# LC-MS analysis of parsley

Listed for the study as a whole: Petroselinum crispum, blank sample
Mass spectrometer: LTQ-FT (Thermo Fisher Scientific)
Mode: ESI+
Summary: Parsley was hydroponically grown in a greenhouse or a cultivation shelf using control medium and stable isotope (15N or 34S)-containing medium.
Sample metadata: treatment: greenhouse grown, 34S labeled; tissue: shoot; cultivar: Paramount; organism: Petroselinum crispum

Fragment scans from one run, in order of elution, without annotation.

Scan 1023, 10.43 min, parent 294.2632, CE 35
Strong, 15-100%: 249.0554
Weak, 0-15%: 275.8282 253.0348 248.0152

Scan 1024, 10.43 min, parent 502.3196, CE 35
Strong, 15-100%: 443.1154 456.2417 484.7121 483.8005 456.9996 472.2670 388.1518 475.2478 451.1215 380.0034 438.9100 371.4331 460.1936 428.1258
Weak, 0-15%: 386.9623

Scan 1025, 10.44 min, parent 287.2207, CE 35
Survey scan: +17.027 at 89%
Strong, 15-100%: 269.1823 245.9993 203.1013 268.2766 224.8464 240.9749 223.0709
Weak, 0-15%: 163.1316 124.9458 264.0344 257.2659 245.0752 270.0721 227.9485 187.1277 243.1418 197.0633 266.7207

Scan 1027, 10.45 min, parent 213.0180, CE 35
Strong, 15-100%: 195.1395 166.8670 172.0067 177.0817 184.8649 192.2206
Weak, 0-15%: 88.0029 155.1389 148.8153 127.0051 196.0865 200.8909 152.9538 110.0476 168.8632 203.9281 125.1055 153.8550

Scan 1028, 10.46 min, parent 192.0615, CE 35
Strong, 15-100%: 150.9490 179.9828 118.9781 174.2125 150.1979 163.9880 176.7876 145.9663
Weak, 0-15%: 135.9319 183.1324 169.0590 190.1214 156.1643 132.8996 121.0317 135.0429 71.9230 134.1389

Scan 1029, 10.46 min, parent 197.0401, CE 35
Strong, 15-100%: 104.9673 179.1066 150.9713 152.9501 118.9322 169.0231 141.0921 135.0723
Weak, 0-15%: 155.8778 161.0262 176.0739 137.1452 138.9719 184.9254 96.9748 123.0983 126.8596 94.9688

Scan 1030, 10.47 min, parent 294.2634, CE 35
Strong, 15-100%: 249.1321
Weak, 0-15%: 276.0424 253.0474 172.9438

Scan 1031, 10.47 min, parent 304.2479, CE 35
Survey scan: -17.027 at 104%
Strong, 15-100%: 286.8921 262.8535 285.9825 258.1033 275.2236
Weak, 0-15%: 244.9979 280.8427 261.0563 281.6963 141.9498 259.0242 291.9499 199.0668

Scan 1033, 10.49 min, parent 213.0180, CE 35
Strong, 15-100%: 195.1095 171.9427 177.0567 171.1437
Weak, 0-15%: 154.0490 134.8785 182.9336 142.9754 138.1454 193.0777 151.0513 198.0368 155.1155 143.8231 153.0837 185.0436 96.9727

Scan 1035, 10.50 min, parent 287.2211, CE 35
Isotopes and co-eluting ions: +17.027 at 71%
Strong, 15-100%: 269.1552 203.0472 243.0881 245.9030 263.7947 241.2047 224.9237 200.9615 174.9027 270.0447 259.1318 187.1133
Weak, 0-15%: 222.7942 213.2643 124.8697 198.9416 130.8589 244.2299

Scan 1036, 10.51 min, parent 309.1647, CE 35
Strong, 15-100%: 291.2599 273.2253 225.1960
Weak, 0-15%: 147.0762

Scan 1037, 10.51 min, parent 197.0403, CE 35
Strong, 15-100%: 104.9555 179.1265 119.0033 155.9992 150.9497 152.9680 135.1266 169.0685 160.9010 141.0366
Weak, 0-15%: 176.0302 94.9005 138.9966 155.0091 178.2278 133.0674 137.0615 138.0789

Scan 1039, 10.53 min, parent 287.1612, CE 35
Strong, 15-100%: 268.2917 269.1144 203.1111 242.9279 223.0300 174.9216 241.1685 186.8053 162.9217 246.2915 227.1532 202.1380 270.1385
Weak, 0-15%: 224.9629 240.2443 263.8649 266.7903 258.1810

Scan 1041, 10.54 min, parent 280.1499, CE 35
Strong, 15-100%: 244.1456 262.0286 226.1866 239.0435
Weak, 0-15%: 221.0224 127.9145 205.8094 265.1549 204.9083 238.0344 235.9587

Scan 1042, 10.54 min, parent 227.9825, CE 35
Strong, 15-100%: 186.9495
Weak, 0-15%: 210.0338

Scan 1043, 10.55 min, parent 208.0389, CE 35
Strong, 15-100%: 166.8981 161.9370 151.9379 151.0445 190.2340
Weak, 0-15%: 134.0900 123.9031 184.8971 138.0520 145.9659 178.9657 191.0343 186.8894 199.0525 191.8985 200.0050

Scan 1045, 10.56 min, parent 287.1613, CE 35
Strong, 15-100%: 243.0134 269.1050 203.0887 240.9879 187.0796 245.8428 174.9960 225.2046 242.2250 222.8629 188.9473 202.2425 175.8700 259.3118 124.8760
Weak, 0-15%: 197.0982 159.1395 213.0553

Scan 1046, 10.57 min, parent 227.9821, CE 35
Strong, 15-100%: 186.9364
Weak, 0-15%: 97.9390 210.1714 209.0971 181.8300

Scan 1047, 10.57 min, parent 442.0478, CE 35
Strong, 15-100%: 395.8523 423.7679 358.0785 357.0116 315.2448 235.2432 310.3723 370.3764 356.2791 405.3882
Weak, 0-15%: 271.3371 247.2743 352.1662 207.9726 173.1770 289.2309 374.1053 414.4384

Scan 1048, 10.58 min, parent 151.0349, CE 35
Strong, 15-100%: 109.8962
Weak, 0-15%: 127.9086

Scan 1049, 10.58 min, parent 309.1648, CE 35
Strong, 15-100%: 291.1622 225.0231 273.2557
Weak, 0-15%: 222.9923 267.9714

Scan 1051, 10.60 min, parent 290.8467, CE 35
Strong, 15-100%: 206.7924

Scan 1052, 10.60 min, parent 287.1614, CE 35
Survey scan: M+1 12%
Strong, 15-100%: 242.9606 268.2517 269.2571 203.1150 241.0250 202.0570 259.2119 246.0464 124.8634 277.7544 110.9464 225.0370 149.0130
Weak, 0-15%: 175.0028 129.1416 195.0952 270.2443 156.9590

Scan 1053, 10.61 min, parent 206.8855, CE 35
Strong, 15-100%: 122.8483

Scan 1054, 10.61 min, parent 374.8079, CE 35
Strong, 15-100%: 290.7436 223.0055

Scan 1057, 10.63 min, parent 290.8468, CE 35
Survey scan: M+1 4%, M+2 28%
Strong, 15-100%: 206.8222

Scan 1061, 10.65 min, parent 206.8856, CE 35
Strong, 15-100%: 122.8365

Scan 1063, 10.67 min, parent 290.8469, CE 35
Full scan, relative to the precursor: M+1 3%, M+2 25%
Strong, 15-100%: 206.7724

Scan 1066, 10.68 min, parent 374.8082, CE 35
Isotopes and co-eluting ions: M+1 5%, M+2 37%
Strong, 15-100%: 290.7221
Weak, 0-15%: 223.0288

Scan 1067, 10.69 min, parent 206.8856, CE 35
Strong, 15-100%: 122.8561

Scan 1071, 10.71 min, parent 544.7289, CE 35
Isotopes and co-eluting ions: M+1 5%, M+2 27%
Strong, 15-100%: 460.4869
Weak, 0-15%: 292.7295 290.7238 376.6570

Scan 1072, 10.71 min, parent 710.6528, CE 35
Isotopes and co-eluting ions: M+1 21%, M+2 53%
Strong, 15-100%: 542.4849 458.6971 626.4271
Weak, 0-15%: 625.8041 290.8440

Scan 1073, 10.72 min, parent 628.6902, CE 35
Strong, 15-100%: 544.4530
Weak, 0-15%: 460.4916 542.5338

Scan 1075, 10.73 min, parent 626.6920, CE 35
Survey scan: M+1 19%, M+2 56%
Strong, 15-100%: 542.4715
Weak, 0-15%: 458.6617

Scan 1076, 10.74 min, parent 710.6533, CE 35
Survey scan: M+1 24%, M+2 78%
Strong, 15-100%: 542.4459 458.5169 626.3088
Weak, 0-15%: 290.7921

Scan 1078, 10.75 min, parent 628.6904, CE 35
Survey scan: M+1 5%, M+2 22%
Strong, 15-100%: 544.4793 542.4439
Weak, 0-15%: 458.5578

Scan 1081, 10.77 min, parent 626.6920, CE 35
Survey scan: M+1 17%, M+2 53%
Strong, 15-100%: 542.4683 458.6852

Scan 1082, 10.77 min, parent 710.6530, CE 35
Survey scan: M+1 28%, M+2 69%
Strong, 15-100%: 542.6429 626.3254 541.9908
Weak, 0-15%: 290.8272

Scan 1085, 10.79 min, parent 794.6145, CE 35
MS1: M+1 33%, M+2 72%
Strong, 15-100%: 542.4469 710.2693 626.3430 458.5193
Weak, 0-15%: 290.7881

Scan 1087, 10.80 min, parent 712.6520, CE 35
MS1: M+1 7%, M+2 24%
Strong, 15-100%: 544.5090 542.4891 628.2960 543.8013
Weak, 0-15%: 458.5172 627.4647 290.7113

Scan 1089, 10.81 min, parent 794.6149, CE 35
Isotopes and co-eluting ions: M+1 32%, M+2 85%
Strong, 15-100%: 542.4373 710.3480 626.3797
Weak, 0-15%: 709.4434 290.8412

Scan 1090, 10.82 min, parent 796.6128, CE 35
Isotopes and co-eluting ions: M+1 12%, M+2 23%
Strong, 15-100%: 544.4794 712.2198 542.4387 628.5290 627.8974 460.5496
Weak, 0-15%: 458.4681 626.3753 710.3504 711.3770

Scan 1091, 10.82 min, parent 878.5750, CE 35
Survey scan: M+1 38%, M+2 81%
Strong, 15-100%: 794.1646 542.4932 710.3687 626.3867 458.6963
Weak, 0-15%: 458.0707 709.6548 290.6859

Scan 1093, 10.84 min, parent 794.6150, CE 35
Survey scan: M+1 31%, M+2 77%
Strong, 15-100%: 542.4639 710.4373 626.4055 458.4942 709.7956
Weak, 0-15%: 290.8052 625.7231

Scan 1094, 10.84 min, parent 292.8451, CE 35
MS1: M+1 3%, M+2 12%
Strong, 15-100%: 208.7463 206.8364

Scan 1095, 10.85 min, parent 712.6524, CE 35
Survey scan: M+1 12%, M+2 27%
Strong, 15-100%: 544.5877 628.4451 542.4367 543.9379
Weak, 0-15%: 458.4977 626.3979 290.7935 627.4842

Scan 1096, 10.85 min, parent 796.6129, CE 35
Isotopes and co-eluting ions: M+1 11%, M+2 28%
Strong, 15-100%: 544.5065 712.2404 628.4354 542.4473 543.8616
Weak, 0-15%: 460.7336 626.2835 710.4258 458.5404 711.4891 627.5887 290.7249 460.0997

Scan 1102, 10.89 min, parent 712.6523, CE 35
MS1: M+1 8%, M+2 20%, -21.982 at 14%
Strong, 15-100%: 544.6058 628.4417 542.5473 543.9617 460.5571 626.5050
Weak, 0-15%: 458.8022 290.7491 458.1914 292.8919

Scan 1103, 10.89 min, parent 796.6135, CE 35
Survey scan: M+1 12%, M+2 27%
Strong, 15-100%: 712.3972 544.4558 628.4370 542.4849 711.7798 710.4499 626.3694
Weak, 0-15%: 460.5490 627.8304 754.5956

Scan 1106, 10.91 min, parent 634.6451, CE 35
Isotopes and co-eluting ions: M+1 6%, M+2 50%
Strong, 15-100%: 550.4454 466.6644
Weak, 0-15%: 382.8358

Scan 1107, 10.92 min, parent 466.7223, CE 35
Strong, 15-100%: 382.6640

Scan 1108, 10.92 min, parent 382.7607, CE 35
Strong, 15-100%: 298.7007

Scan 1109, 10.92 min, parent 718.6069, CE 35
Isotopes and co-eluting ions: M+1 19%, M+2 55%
Strong, 15-100%: 634.5545 550.4576 633.9527
Weak, 0-15%: 632.4985

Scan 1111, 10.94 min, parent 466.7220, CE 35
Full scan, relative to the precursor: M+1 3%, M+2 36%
Strong, 15-100%: 382.6990

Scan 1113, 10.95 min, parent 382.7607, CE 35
Strong, 15-100%: 298.7754

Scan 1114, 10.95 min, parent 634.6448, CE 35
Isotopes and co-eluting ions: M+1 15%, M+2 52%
Strong, 15-100%: 550.4721
Weak, 0-15%: 382.7205 548.5582

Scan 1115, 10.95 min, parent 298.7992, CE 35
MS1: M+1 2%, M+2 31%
Strong, 15-100%: 214.7701

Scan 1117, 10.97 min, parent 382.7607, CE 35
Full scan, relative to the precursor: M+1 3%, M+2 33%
Strong, 15-100%: 298.7575

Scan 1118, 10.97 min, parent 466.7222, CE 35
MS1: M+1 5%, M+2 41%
Strong, 15-100%: 382.7854
Weak, 0-15%: 380.7174

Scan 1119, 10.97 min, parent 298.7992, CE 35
Strong, 15-100%: 214.8375

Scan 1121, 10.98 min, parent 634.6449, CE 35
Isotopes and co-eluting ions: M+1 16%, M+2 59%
Strong, 15-100%: 550.4965
Weak, 0-15%: 382.8063

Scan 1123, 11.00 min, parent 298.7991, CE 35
Strong, 15-100%: 214.8103

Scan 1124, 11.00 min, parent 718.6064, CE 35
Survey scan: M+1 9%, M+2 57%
Strong, 15-100%: 634.4456
Weak, 0-15%: 550.4684 466.6769

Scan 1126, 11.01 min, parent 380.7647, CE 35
Strong, 15-100%: 296.7974
Weak, 0-15%: 362.0980

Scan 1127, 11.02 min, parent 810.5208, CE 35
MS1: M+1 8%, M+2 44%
Strong, 15-100%: 726.3665 642.4451
Weak, 0-15%: 724.4020 768.5707

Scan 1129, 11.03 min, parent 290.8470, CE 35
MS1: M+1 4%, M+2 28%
Strong, 15-100%: 206.7802

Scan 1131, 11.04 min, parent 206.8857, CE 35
Strong, 15-100%: 131.1502 113.1543 150.8973
Weak, 0-15%: 129.9961 189.1933

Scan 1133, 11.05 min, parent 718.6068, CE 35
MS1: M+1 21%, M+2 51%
Strong, 15-100%: 634.4750 550.4908
Weak, 0-15%: 633.8583 466.6614

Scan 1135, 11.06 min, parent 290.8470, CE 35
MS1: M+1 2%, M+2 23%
Strong, 15-100%: 206.7763

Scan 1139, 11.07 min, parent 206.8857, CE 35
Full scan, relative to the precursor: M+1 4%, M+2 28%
Strong, 15-100%: 122.8360

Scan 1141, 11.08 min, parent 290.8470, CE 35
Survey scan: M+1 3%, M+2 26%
Strong, 15-100%: 206.7824

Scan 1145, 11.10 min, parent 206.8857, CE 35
Strong, 15-100%: 122.8050

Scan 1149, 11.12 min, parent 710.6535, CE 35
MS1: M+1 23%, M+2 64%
Strong, 15-100%: 542.5803 625.8506 626.7044 541.8874
Weak, 0-15%: 623.7693 604.3190 625.2116 290.7323 540.0276

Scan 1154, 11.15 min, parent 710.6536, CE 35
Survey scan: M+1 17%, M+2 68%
Strong, 15-100%: 542.3488 625.8006 626.6539 458.5564
Weak, 0-15%: 623.7965 604.4052 544.6202 650.5500 290.8424
